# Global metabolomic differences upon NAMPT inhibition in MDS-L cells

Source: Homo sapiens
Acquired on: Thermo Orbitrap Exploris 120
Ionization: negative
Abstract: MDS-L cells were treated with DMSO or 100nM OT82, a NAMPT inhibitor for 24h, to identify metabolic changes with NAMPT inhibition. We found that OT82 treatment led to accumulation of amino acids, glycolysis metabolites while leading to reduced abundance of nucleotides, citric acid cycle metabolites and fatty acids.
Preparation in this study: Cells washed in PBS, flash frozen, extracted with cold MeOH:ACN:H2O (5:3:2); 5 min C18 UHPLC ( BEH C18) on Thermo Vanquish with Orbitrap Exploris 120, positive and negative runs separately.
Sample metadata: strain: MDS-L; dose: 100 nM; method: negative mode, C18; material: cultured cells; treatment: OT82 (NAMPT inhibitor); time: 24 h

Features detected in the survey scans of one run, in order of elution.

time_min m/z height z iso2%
0.86 382.956 2.4e5 - -
0.86 494.949 2.3e5 - -
0.86 147.959 1.9e5 - -
0.86 698.948 1.4e5 - -
0.86 616.944 1.1e5 - -
0.86 592.926 9.6e4 - -
0.86 534.941 9.5e4 - -
0.86 532.947 9.3e4 - -
0.86 634.910 8.7e4 - -
0.86 552.907 6.7e4 - -
0.87 450.980 2.7e5 - -
0.87 368.977 2.5e5 - -
0.87 344.958 2.2e5 - -
0.87 142.975 2.2e5 - -
0.87 278.986 1.7e5 - -
0.87 330.943 1.1e5 - -
0.87 402.974 1.0e5 - -
0.87 171.028 9.7e4 - -
0.87 454.930 9.6e4 - -
0.87 317.977 9.1e4 - -
0.87 380.935 7.3e4 - -
0.87 642.898 7.0e4 - -
0.87 602.929 7.0e4 - -
0.87 484.920 6.7e4 - -
0.87 414.961 6.2e4 - -
0.87 590.942 6.2e4 - -
0.87 264.971 6.0e4 - -
0.87 614.928 5.7e4 - -
0.87 366.919 4.8e4 - -
0.87 116.929 4.1e5 - -
0.87 436.964 1.9e5 - -
0.87 584.939 1.2e5 - -
0.87 586.955 9.0e4 - -
0.87 504.952 8.4e4 - -
0.87 302.969 7.5e4 - -
0.87 624.932 6.0e4 - -
0.87 134.035 5.3e4 - -
0.87 143.035 3.6e4 - -
0.88 412.946 1.5e5 - -
0.88 300.953 1.4e5 - -
0.88 306.956 7.8e4 - -
0.88 516.952 7.7e4 - -
0.88 368.940 6.6e4 - -
0.88 652.927 6.5e4 - -
0.88 600.913 6.5e4 - -
0.88 494.923 5.9e4 - -
0.88 488.921 5.4e4 - -
0.88 224.952 4.1e4 - -
0.88 470.961 2.8e4 - -
0.88 354.961 1.9e5 - -
0.88 386.943 1.3e5 - -
0.88 248.939 1.1e5 - -
0.88 420.933 9.6e4 - -
0.88 434.949 9.1e4 - -
0.88 352.945 8.8e4 - -
0.88 502.936 6.5e4 - -
0.88 440.915 5.3e4 - -
0.88 426.935 4.7e4 - -
0.88 532.926 4.1e4 - -
0.88 450.923 4.0e4 - -
0.88 470.904 3.8e4 - -
0.88 610.916 3.0e4 - -
0.88 474.941 3.0e4 - -
0.88 262.955 2.1e5 - -
0.88 422.949 9.4e4 - -
0.88 412.920 5.6e4 - -
0.88 224.934 5.4e4 - -
0.88 398.930 5.1e4 - -
0.88 240.947 4.3e4 - -
0.88 542.929 3.7e4 - -
0.88 410.904 3.6e4 - -
0.88 436.907 3.4e4 - -
0.88 556.907 3.3e4 - -
0.89 286.974 2.5e5 - -
0.89 372.927 1.0e5 - -
0.89 71.014 6.9e4 - -
0.89 247.985 6.0e4 - -
0.89 520.925 5.8e4 - -
0.89 316.927 5.2e4 - -
0.89 402.917 5.1e4 - -
0.89 172.958 4.6e4 - -
0.89 130.944 4.4e4 - -
0.89 518.910 3.7e4 - -
0.89 460.925 3.4e4 - -
0.89 94.030 3.2e4 - -
0.89 510.897 2.8e4 - -
0.89 304.940 1.2e5 - -
0.89 270.942 1.1e5 - -
0.89 94.981 1.0e5 - -
0.89 290.924 8.4e4 - -
0.89 344.932 5.7e4 - -
0.89 288.932 5.6e4 - -
0.89 176.984 5.0e4 - -
0.89 392.938 4.5e4 - -
0.89 358.911 4.3e4 - -
0.89 127.040 4.1e4 - -
0.89 438.923 3.7e4 - -
0.89 478.891 3.4e4 - -
0.89 399.974 3.0e4 - -
0.89 292.940 2.9e4 - -
0.90 180.067 1.5e5 - -
0.90 218.950 1.1e5 - -
0.90 338.930 7.8e4 - -
0.90 310.935 5.9e4 - -
0.90 188.046 4.9e4 - -
0.90 208.935 4.8e4 - -
0.90 370.935 4.8e4 - -
0.90 215.033 4.3e4 - -
0.90 197.022 3.1e4 - -
0.90 128.960 3.0e4 - -
0.90 198.892 2.8e4 - -
0.90 204.971 3.9e5 - -
0.90 100.986 1.4e5 - -
0.90 220.945 1.0e5 - -
0.90 182.989 9.7e4 - -
0.90 302.948 6.7e4 - -
0.90 258.913 6.0e4 - -
0.90 156.965 5.5e4 - -
0.90 252.083 4.8e4 - -
0.90 286.916 4.2e4 - -
0.90 406.917 3.8e4 - -
0.90 158.939 3.2e4 - -
0.90 87.020 3.2e4 - -
0.90 132.923 3.0e4 - -
0.90 388.901 3.0e4 - -
0.90 190.043 2.9e4 - -
0.90 326.901 2.9e4 - -
0.91 272.958 2.0e5 - -
0.91 190.955 1.7e5 - -
0.91 222.937 1.7e5 - -
0.91 262.929 8.1e4 - -
0.91 180.926 7.0e4 - -
0.91 340.945 6.4e4 - -
0.91 170.080 6.0e4 - -
0.91 258.942 5.6e4 - -
0.91 228.932 5.6e4 - -
0.91 330.917 5.2e4 - -
0.91 76.959 4.6e4 - -
0.91 328.901 4.1e4 - -
0.91 234.924 3.8e4 - -
0.91 160.936 3.8e4 - -
0.91 396.888 3.4e4 - -
0.91 96.020 3.2e4 - -
0.91 238.067 2.9e4 - -
0.91 208.921 6.7e4 - -
0.91 186.939 4.3e4 - -
0.91 206.929 4.1e4 - -
0.91 378.922 3.7e4 - -
0.92 162.960 8.7e4 - -
0.92 256.927 4.7e4 - -
0.92 244.963 3.6e4 - -
0.92 248.914 3.5e4 - -
0.92 74.962 1.4e5 - -
0.92 71.014 5.4e4 - -
0.92 109.041 4.9e4 - -
0.92 376.907 2.8e4 - -
0.93 78.959 2.5e5 - -
0.93 238.911 3.9e4 - -
0.93 128.960 3.3e4 - -
0.93 154.928 8.2e4 - -
0.94 94.925 1.3e5 - -
0.94 216.928 3.7e4 - -
0.95 118.952 6.5e4 - -
0.95 98.967 3.2e4 - -
0.95 143.035 3.0e4 - -
0.95 96.922 2.8e4 - -
0.96 136.962 4.9e4 - -
0.96 109.041 5.7e4 - -
0.96 156.925 3.5e4 - -
0.97 121.030 9.5e4 - -
0.99 94.925 1.4e5 - -
1.01 194.906 3.2e5 - -
1.01 117.929 1.2e5 - -
1.01 143.035 2.9e4 - -
1.02 195.906 4.5e4 - -
1.02 209.046 4.4e4 - -
1.02 121.030 1.2e5 1 -
1.02 202.987 9.5e4 - -
1.02 129.056 2.2e5 1 -
1.02 160.893 3.8e4 - -
1.02 311.981 3.3e4 - -
1.03 89.024 1.5e5 - -
1.03 109.041 7.3e4 - -
1.03 162.893 5.4e4 - -
1.03 92.025 4.9e4 - -
1.03 80.002 3.7e4 - -
1.03 135.895 6.1e4 - -
1.04 134.895 4.2e5 - -
1.04 136.892 1.4e5 - -
1.04 283.029 3.1e4 - -
1.04 132.900 2.8e4 - -
1.05 307.112 1.4e5 1 -
1.06 92.928 2.1e5 - -
1.06 121.030 1.0e5 - -
1.06 127.040 3.3e4 - -
1.06 181.009 1.0e5 - -
1.07 124.040 7.3e4 - -
1.08 143.035 2.8e4 - -
1.08 74.025 1.7e5 - -
1.08 147.959 1.3e5 - -
1.08 172.994 3.9e4 - -
1.09 201.026 2.5e5 - -
1.10 89.024 1.5e5 - -
1.10 165.075 3.3e4 - -
1.11 203.023 4.1e4 - -
1.11 202.026 3.3e4 - -
1.11 318.974 3.1e4 - -
1.12 164.072 3.0e5 - -
1.12 113.024 8.1e4 - -
1.12 124.040 8.1e4 - -
1.12 211.929 3.4e4 - -
1.13 84.991 1.6e5 - -
1.13 187.010 1.5e5 - -
1.13 120.032 1.2e5 - -
1.13 111.020 4.5e4 - -
1.13 65.015 6.1e4 - -
1.13 210.931 4.7e4 - -
1.14 188.972 9.5e4 - -
1.14 84.009 3.4e4 - -
1.14 121.030 1.0e5 - -
1.14 143.035 3.1e4 - -
1.15 68.014 1.7e5 - -
1.15 89.024 1.4e5 - -
1.15 120.032 1.2e5 1 -
1.15 316.979 6.8e4 - -
1.15 178.966 3.3e4 - -
1.15 212.910 3.3e4 - -
1.16 74.025 1.8e5 - -
1.16 124.040 7.2e4 - -
1.16 143.035 3.3e4 - -
1.16 174.992 1.0e5 - -
1.16 82.030 4.0e4 - -
1.17 202.987 4.0e5 - -
1.18 109.041 6.5e4 - -
1.18 192.965 3.2e4 - -
1.18 117.929 1.3e5 1 -
1.18 97.041 8.8e4 - -
1.18 101.036 2.8e4 - -
1.19 147.959 1.5e5 - -
1.19 121.030 9.9e4 - -
1.20 115.051 1.2e5 - -
1.20 238.969 7.0e4 - -
1.20 109.041 6.4e4 - -
1.20 299.006 4.7e4 - -
1.20 174.947 3.3e4 - -
1.20 86.025 1.1e5 - -
1.20 176.970 7.4e4 - -
1.20 218.006 5.1e4 1 -
1.20 128.961 5.0e4 - -
1.20 84.991 1.3e5 - -
1.21 188.972 1.2e5 - -
1.21 227.074 2.8e4 - -
1.22 124.040 8.1e4 - -
1.22 101.061 6.0e4 - -
1.22 160.977 5.1e4 - -
1.22 156.895 3.4e4 - -
1.22 94.030 3.0e4 - -
1.22 178.966 3.2e4 - -
1.23 235.979 6.9e4 - -
1.23 193.963 3.6e4 - -
1.23 201.026 1.3e5 - -
1.23 120.032 1.1e5 - -
1.23 109.041 5.2e4 - -
1.24 284.990 4.4e4 - -
1.24 115.051 1.2e5 - -
1.25 109.041 6.2e4 - -
1.25 120.032 1.2e5 - -
1.25 113.024 6.8e4 - -
1.25 143.035 2.9e4 - -
1.26 117.929 1.4e5 - -
1.26 147.959 1.4e5 - -
1.27 121.030 1.0e5 - -
1.27 127.040 4.0e4 - -
1.28 74.025 1.9e5 - -
1.28 124.040 8.1e4 - -
1.29 117.929 1.4e5 - -
1.29 96.960 1.4e5 - -
1.29 99.020 5.5e4 - -
1.29 312.823 1.2e5 - -
1.30 132.923 4.8e4 - -
1.30 85.004 7.2e4 - -
1.30 72.993 3.8e4 - -
1.31 93.021 1.2e5 - -
1.32 98.025 3.1e5 - -
1.32 126.905 7.7e4 - -
1.33 113.036 7.3e4 - -
1.33 97.041 8.4e4 - -
1.33 69.009 6.3e4 - -
1.33 102.020 3.7e4 - -
1.34 89.024 1.3e5 - -
1.34 109.041 5.7e4 - -
1.35 78.959 1.2e5 - -
1.35 120.032 1.2e5 - -
1.35 127.040 3.5e4 - -
1.36 143.035 3.1e4 - -
1.37 84.991 1.0e5 - -
1.38 126.905 7.7e4 - -
1.38 109.041 4.8e4 - -
1.38 96.960 1.0e5 - -
1.39 89.024 1.3e5 - -
1.40 120.032 1.2e5 - -
1.41 109.041 5.3e4 - -
1.41 103.004 6.2e4 - -
1.42 68.014 1.4e5 - -
1.42 115.051 1.2e5 - -
1.42 116.035 6.6e4 - -
1.42 113.024 7.4e4 - -
1.42 118.016 3.0e4 - -
1.42 120.032 1.1e5 - -
1.43 94.981 9.6e4 - -
1.43 143.035 2.9e4 - -
1.43 87.009 9.0e4 - -
1.43 178.966 2.9e4 - -
1.44 399.974 3.1e4 - -
1.46 120.032 1.2e5 - -
1.46 93.021 1.1e5 - -
1.46 94.030 3.0e4 - -
1.47 126.905 7.5e4 - -
1.48 124.040 9.4e4 - -
1.48 140.986 3.5e4 - -
1.49 162.056 3.5e4 - -
1.50 120.032 1.2e5 1 -
1.50 121.030 1.1e5 - -
1.50 113.024 7.5e4 - -
1.51 118.016 2.9e4 - -
1.53 84.991 8.8e4 - -
1.55 93.021 1.2e5 - -
1.55 271.940 3.6e4 - -
1.56 257.925 2.9e4 - -
1.57 121.030 1.1e5 - -
1.57 113.024 7.3e4 - -
1.58 94.030 3.0e4 - -
1.58 178.966 3.0e4 - -
1.59 120.032 1.2e5 - -
1.59 126.905 7.2e4 - -
1.59 124.040 9.1e4 - -
1.60 115.051 1.2e5 - -
1.61 113.024 7.2e4 - -
1.61 91.004 2.8e4 - -
1.61 97.041 7.1e4 - -
1.62 94.925 8.1e4 - -
1.62 117.019 7.2e4 - -
1.62 109.041 6.3e4 - -
1.62 110.036 3.1e4 - -
1.63 74.025 1.9e5 - -
1.64 143.035 2.9e4 - -
1.65 114.020 4.9e4 - -
1.65 93.021 1.1e5 - -
1.66 176.950 6.9e4 - -
1.70 84.991 9.8e4 - -
1.70 88.004 3.6e4 - -
1.70 132.924 3.8e4 - -
1.70 226.083 3.0e4 - -
1.71 152.978 2.8e4 - -
1.72 115.051 1.2e5 - -
1.72 113.036 6.9e4 - -
1.72 99.020 6.5e4 - -
1.72 282.084 4.7e4 - -
1.72 288.948 4.0e4 - -
1.72 112.040 2.8e4 - -
1.72 221.958 2.6e5 - -
1.72 162.056 3.6e4 - -
1.73 266.089 2.3e5 - -
1.73 245.103 9.2e4 - -
1.73 199.007 4.7e4 - -
1.73 194.906 1.9e5 - -
1.73 302.963 6.1e4 - -
1.73 182.046 4.4e4 - -
1.73 146.963 3.0e4 - -
1.74 134.047 1.7e5 - -
1.74 124.040 9.7e4 - -
1.74 176.970 8.6e4 - -
1.74 130.965 6.3e4 - -
1.74 303.961 6.0e4 - -
1.74 160.939 5.9e4 - -
1.74 142.975 5.5e4 - -
1.74 223.020 4.7e4 - -
1.74 361.150 3.9e4 - -
1.74 178.966 3.8e4 - -
1.74 220.960 2.3e5 - -
1.74 247.119 1.3e5 - -
1.74 312.095 1.1e5 - -
1.74 302.066 1.0e5 - -
1.74 229.108 1.0e5 - -
1.74 106.041 1.0e5 - -
1.74 109.041 7.9e4 - -
1.74 97.041 7.9e4 - -
1.74 326.111 7.1e4 - -
1.74 91.030 4.5e4 - -
1.74 125.036 4.1e4 - -
1.74 124.052 3.1e4 - -
1.74 304.063 3.0e4 - -
1.74 186.114 3.0e4 - -
1.74 304.959 2.8e4 - -
1.75 241.083 4.3e5 1 -
1.75 277.060 3.0e5 - -
1.75 287.089 1.6e5 - -
1.75 296.100 1.3e5 - -
1.75 286.071 1.0e5 - -
1.75 279.057 9.6e4 - -
